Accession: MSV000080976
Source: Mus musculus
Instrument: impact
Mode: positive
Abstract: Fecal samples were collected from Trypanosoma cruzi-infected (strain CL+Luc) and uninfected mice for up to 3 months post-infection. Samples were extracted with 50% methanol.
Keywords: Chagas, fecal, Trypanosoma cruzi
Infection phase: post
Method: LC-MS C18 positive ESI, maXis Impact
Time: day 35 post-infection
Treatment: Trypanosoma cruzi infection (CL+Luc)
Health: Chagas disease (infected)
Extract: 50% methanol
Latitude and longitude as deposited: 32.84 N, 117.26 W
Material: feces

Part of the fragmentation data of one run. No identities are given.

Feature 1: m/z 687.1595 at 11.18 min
strong (>30%): 685.4578 679.4626 409.2694 467.3095 505.3341 389.2518 496.3300 447.2931 563.3781 438.2885

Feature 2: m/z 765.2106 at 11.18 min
strong (>30%): 701.4808 439.2786 701.8101 468.3019 686.7968 526.3463 687.4708 438.2829 157.1278 410.2616

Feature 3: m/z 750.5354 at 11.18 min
strong (>30%): 701.8161 409.2694 687.1362 701.4769 702.1447 533.3466 686.8033 504.3265 621.4228 460.2990

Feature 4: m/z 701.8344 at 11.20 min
strong (>30%): 438.2886 431.2804 460.3028 409.2696 402.2617 389.2521

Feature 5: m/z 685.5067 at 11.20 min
strong (>30%): 467.3095 438.2887 447.2931 679.4611 496.3325 505.3363 409.2652 621.4193 682.4575 389.2510

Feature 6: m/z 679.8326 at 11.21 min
strong (>30%): 438.2867 496.3320 409.2694 467.3104 380.2487 447.2936 467.8137 505.3376 389.2519 117.0935

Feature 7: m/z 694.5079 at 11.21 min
strong (>30%): 489.3248 467.3111 402.2615 438.2898 692.4603 518.3454 460.3006 433.2790 380.2445 409.2682

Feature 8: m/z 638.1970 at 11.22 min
strong (>30%): 525.3526 469.2930 635.4382

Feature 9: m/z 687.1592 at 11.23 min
strong (>30%): 685.4539 467.3094 447.2948 679.4601 409.2684 505.3367 438.2892 621.4185 380.2476 563.3766

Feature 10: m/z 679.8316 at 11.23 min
strong (>30%): 438.2901 467.3121 409.2680 380.2495 447.2932 496.3285 389.2516 467.8103 438.7902 525.3516

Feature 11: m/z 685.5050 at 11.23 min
strong (>30%): 447.2923 679.4595 467.3081 409.2668 496.3304 621.4202 438.2896 389.2526 505.3347 380.2488

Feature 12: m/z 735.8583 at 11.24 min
strong (>30%): 687.1390 686.8019 687.4716 424.2712 687.8120 482.3147 117.0966
medium (5-30%): 540.3595 395.2491 496.3311

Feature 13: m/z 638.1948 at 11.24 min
strong (>30%): 635.4069 496.3205

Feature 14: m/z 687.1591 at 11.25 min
strong (>30%): 685.4551 409.2668 438.2896 679.4590 496.3333 447.2940 467.3129 505.3343 621.4189
medium (5-30%): 389.2524

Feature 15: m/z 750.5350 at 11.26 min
strong (>30%): 467.3081 475.3070 447.2931 686.8017 687.1366 446.2857 496.3331 417.2638 687.4702 737.5048

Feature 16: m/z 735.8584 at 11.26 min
strong (>30%): 687.1412 438.2894 686.8068 687.4756 117.0941 395.2519 409.2717 447.2975 453.7971 424.2752

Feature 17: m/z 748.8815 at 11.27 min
strong (>30%): 745.1707 745.4999 745.8395 467.3057 687.1443 746.1755 621.4250 475.3064 409.2673 447.2935

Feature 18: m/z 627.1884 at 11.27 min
strong (>30%): 625.4449 624.4475

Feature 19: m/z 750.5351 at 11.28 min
strong (>30%): 446.2875 417.2689 686.8058 533.3529 475.3077 687.1438 735.5040 496.3353 504.3303 438.2899

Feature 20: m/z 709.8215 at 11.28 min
strong (>30%): 687.1399 686.8055 687.4758 687.8094
medium (5-30%): 688.1432 706.8179 706.4841 707.7243 707.4700 707.9718

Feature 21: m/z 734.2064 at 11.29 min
strong (>30%): 687.1373 687.4769 686.8079 409.2677 482.3211 467.3108 731.1559 447.2927 730.8323 540.3557

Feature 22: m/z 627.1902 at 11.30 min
strong (>30%): 624.4641 438.8038 623.3044 389.2527

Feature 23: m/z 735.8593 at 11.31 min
strong (>30%): 733.4919 687.1434 453.2979 438.2917 511.3387 733.2466 447.2960 686.8032 467.3112 482.3207

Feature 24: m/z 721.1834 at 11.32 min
strong (>30%): 701.8210 701.4830 718.4758 718.7262 132.1061 702.1550 718.9768 719.2368 460.3045
medium (5-30%): 505.3440

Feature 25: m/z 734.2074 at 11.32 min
strong (>30%): 687.1403 687.4756 686.8074 482.3179 409.2694 424.2799 447.2958 731.1633 687.8082 540.3525

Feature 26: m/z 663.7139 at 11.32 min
strong (>30%): 660.4408 660.1944 660.9405 660.6965 661.4332 424.2730 533.3492 649.1840 504.3285 446.2878

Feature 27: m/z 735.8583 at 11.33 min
strong (>30%): 733.2377 733.4871 733.7390 732.9868 511.3397 687.1392 395.2568 496.3320 438.2913 709.4745

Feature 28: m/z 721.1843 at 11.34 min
strong (>30%): 718.9803 701.4856 701.8124 718.7366 409.2724 467.3145 718.4742 380.2516 702.1515 438.2890

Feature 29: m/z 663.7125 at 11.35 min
strong (>30%): 660.2021 660.6979 661.4448 660.9288 526.3444 151.0902 533.3535 660.4374 652.6889 563.3691

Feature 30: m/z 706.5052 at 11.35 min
strong (>30%): 687.1412 686.8074 687.4761
medium (5-30%): 687.8121 688.1501 702.8207 496.3347 438.2919
weak (<5%): 505.3384 621.4234

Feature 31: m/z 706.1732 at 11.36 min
strong (>30%): 687.1405 686.8096 687.4763
medium (5-30%): 687.8110 702.4857 702.8246 688.1464 685.7048 685.9620 703.1594

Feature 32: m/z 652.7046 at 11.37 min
strong (>30%): 649.4285 649.1866 468.2989 648.9446 649.6868 475.3121
medium (5-30%): 641.4291 410.2684 533.3392 555.3658

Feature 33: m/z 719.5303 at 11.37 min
strong (>30%): 716.4925 438.2936 431.2843 467.3136 491.3222 496.3380 460.3067 716.8209 489.3227 117.0951

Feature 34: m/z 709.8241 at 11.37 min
strong (>30%): 706.4877 706.8246 706.1540 707.1572
medium (5-30%): 687.1428 686.8073 707.4902 687.4742 687.8091
weak (<5%): 707.8261

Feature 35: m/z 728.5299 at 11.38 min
strong (>30%): 706.4885 706.8203 706.1521 707.1572
medium (5-30%): 453.2981 482.3167 686.8063 687.1395 707.4948 726.4969

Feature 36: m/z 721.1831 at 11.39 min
strong (>30%): 447.2972 460.3044 489.3235 431.2797 402.2599 438.2866 679.4723 433.2804 718.4802 563.3796

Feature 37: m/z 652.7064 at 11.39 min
strong (>30%): 649.4279 649.6879 649.1924 650.4314 410.2555 490.3160 649.1152 504.3227 584.3757 638.4211

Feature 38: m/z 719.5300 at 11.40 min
strong (>30%): 431.2789 389.2534 460.3028 447.2924 518.3458 117.0955 489.3191 716.1638 665.4431 373.2402

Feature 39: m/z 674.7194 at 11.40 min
strong (>30%): 117.0942 438.2985 389.2545 429.2835 467.3134 505.3379 157.1277 409.2711 671.4526 447.2940

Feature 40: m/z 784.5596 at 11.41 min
strong (>30%): 735.5020 721.1607 721.5019 720.8282 735.8339 736.1721 736.5045 781.5414 511.3365 117.0957

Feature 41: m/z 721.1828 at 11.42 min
strong (>30%): 467.3123 460.3017 447.2938 431.2838 489.3242 525.3535 679.4634 496.3326 438.2887 518.3468

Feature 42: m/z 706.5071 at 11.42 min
strong (>30%): 686.8045 687.1393 409.2693 467.3097 496.3321 687.4771 438.2889 447.2957 380.2480 679.4651

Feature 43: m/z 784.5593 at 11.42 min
strong (>30%): 721.1606 720.8268 706.1564 706.8227 706.4857 410.2592 721.4904 735.5081 735.8349 468.2973

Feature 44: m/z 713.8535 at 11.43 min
strong (>30%): 711.4755 711.2252 710.9776 711.7281 711.9766 438.2899
medium (5-30%): 431.2837 460.3036 402.2664 467.3143

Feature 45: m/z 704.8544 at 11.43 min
strong (>30%): 701.8156 701.4820 702.1508 447.2961 438.2895 409.2705 467.3098 687.1434 702.4861 563.3800

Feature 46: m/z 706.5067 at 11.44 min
strong (>30%): 467.3107 447.2931 409.2700 687.1404 679.4606 438.2916 563.3775 496.3337 686.8115 389.2542

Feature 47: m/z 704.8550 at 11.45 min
strong (>30%): 701.8163 467.3131 438.2919 702.1519 679.4623 409.2695 447.2954 701.4841 496.3356 389.2540

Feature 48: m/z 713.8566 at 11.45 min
strong (>30%): 711.2285 711.4769 710.9763 711.7293
medium (5-30%): 460.3058 467.3159 431.2844 711.9810 402.2628 409.2703

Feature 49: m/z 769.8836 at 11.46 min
strong (>30%): 721.1666 720.8308 721.5034 706.1571 721.8425 706.4880 706.8202 175.1364 409.2675 446.2947

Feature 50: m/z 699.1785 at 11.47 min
strong (>30%): 467.3127 438.2922 496.3320 409.2706 380.2484 447.2987 389.2548 554.3737 525.3564 467.8139

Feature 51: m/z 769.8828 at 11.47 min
strong (>30%): 721.1610 720.8277 706.4854 721.5051 475.3033
medium (5-30%): 706.1497 706.8151 721.8249 99.0882 117.0944

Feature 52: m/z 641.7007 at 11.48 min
strong (>30%): 497.3262 402.2677 497.8308 638.1673 504.3230 366.2343 158.1008 425.9515 475.3083

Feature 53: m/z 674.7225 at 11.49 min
strong (>30%): 583.3983 409.2679 381.2522 351.2265 389.2585

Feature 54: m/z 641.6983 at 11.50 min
strong (>30%): 432.2778 533.8546 518.3483 638.1765 331.2084 476.2895 562.3757 638.3658

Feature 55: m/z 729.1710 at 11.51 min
strong (>30%): 706.4888 706.1560 706.8233 707.1565
medium (5-30%): 707.4890 707.8278
weak (<5%): 726.4928 711.2286 726.8298 725.8298

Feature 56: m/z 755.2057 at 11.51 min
strong (>30%): 706.4872 706.1564 706.8287 707.1575
medium (5-30%): 735.5165 366.2317 438.2957 736.1688 735.8471 496.3368

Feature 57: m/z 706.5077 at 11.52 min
strong (>30%): 438.2901 467.3122 409.2711 496.3329 447.2953 679.4648 389.2561 563.3777 621.4196 505.3383

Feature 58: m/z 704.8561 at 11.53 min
strong (>30%): 409.2705 467.3131 679.4648 447.2970 438.2925 621.4236 496.3330 380.2487 525.3559 505.3356

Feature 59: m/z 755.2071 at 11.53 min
strong (>30%): 706.4880 706.8262 706.1580 707.1537
medium (5-30%): 540.3589 679.4513 735.5040 496.3380 409.2704 707.4982

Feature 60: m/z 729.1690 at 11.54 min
strong (>30%): 706.4885 706.1547 706.8235 707.1581
medium (5-30%): 707.4926 725.5001 726.1650 725.8356
weak (<5%): 707.8246 711.2321
